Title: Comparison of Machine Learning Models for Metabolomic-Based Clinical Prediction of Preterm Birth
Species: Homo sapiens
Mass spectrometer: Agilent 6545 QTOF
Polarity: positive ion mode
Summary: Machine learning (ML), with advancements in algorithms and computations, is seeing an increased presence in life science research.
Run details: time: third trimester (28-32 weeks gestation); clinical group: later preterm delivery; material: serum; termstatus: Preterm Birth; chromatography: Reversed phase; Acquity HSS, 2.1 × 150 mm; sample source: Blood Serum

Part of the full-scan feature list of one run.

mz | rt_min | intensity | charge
217.083 | 5.84 | 3.1e2 | -
324.636 | 5.84 | 3.0e2 | -
229.075 | 5.84 | 1.3e3 | -
190.000 | 5.84 | 8.3e2 | -
462.023 | 5.84 | 6.5e2 | -
305.910 | 5.84 | 4.0e2 | -
345.157 | 5.84 | 4.0e2 | -
455.170 | 5.84 | 3.3e2 | -
332.119 | 5.84 | 3.1e2 | -
218.087 | 5.85 | 1.5e3 | 2
212.098 | 5.85 | 1.5e3 | -
297.171 | 5.85 | 1.5e3 | 2
307.157 | 5.85 | 1.4e3 | -
205.083 | 5.85 | 1.2e3 | -
377.046 | 5.85 | 1.2e3 | -
297.061 | 5.85 | 1.2e3 | -
337.093 | 5.85 | 1.2e3 | -
419.194 | 5.85 | 1.1e3 | -
290.044 | 5.85 | 1.0e3 | -
223.048 | 5.85 | 9.6e2 | -
86.518 | 5.85 | 8.1e2 | -
117.091 | 5.85 | 5.9e2 | -
313.148 | 5.85 | 5.6e2 | -
243.941 | 5.85 | 4.9e2 | -
336.085 | 5.85 | 4.6e2 | -
203.108 | 5.85 | 4.5e2 | -
533.187 | 5.85 | 4.4e2 | -
225.109 | 5.85 | 4.2e2 | -
277.921 | 5.85 | 4.1e2 | -
298.171 | 5.85 | 3.9e2 | -
226.951 | 5.85 | 3.4e2 | -
359.032 | 5.85 | 3.2e2 | -
360.056 | 5.85 | 1.5e3 | -
403.228 | 5.85 | 1.4e3 | -
321.121 | 5.85 | 1.2e3 | -
425.211 | 5.85 | 1.1e3 | 1
291.051 | 5.85 | 1.0e3 | -
112.991 | 5.85 | 1.0e3 | -
324.134 | 5.85 | 9.9e2 | -
327.142 | 5.85 | 8.3e2 | -
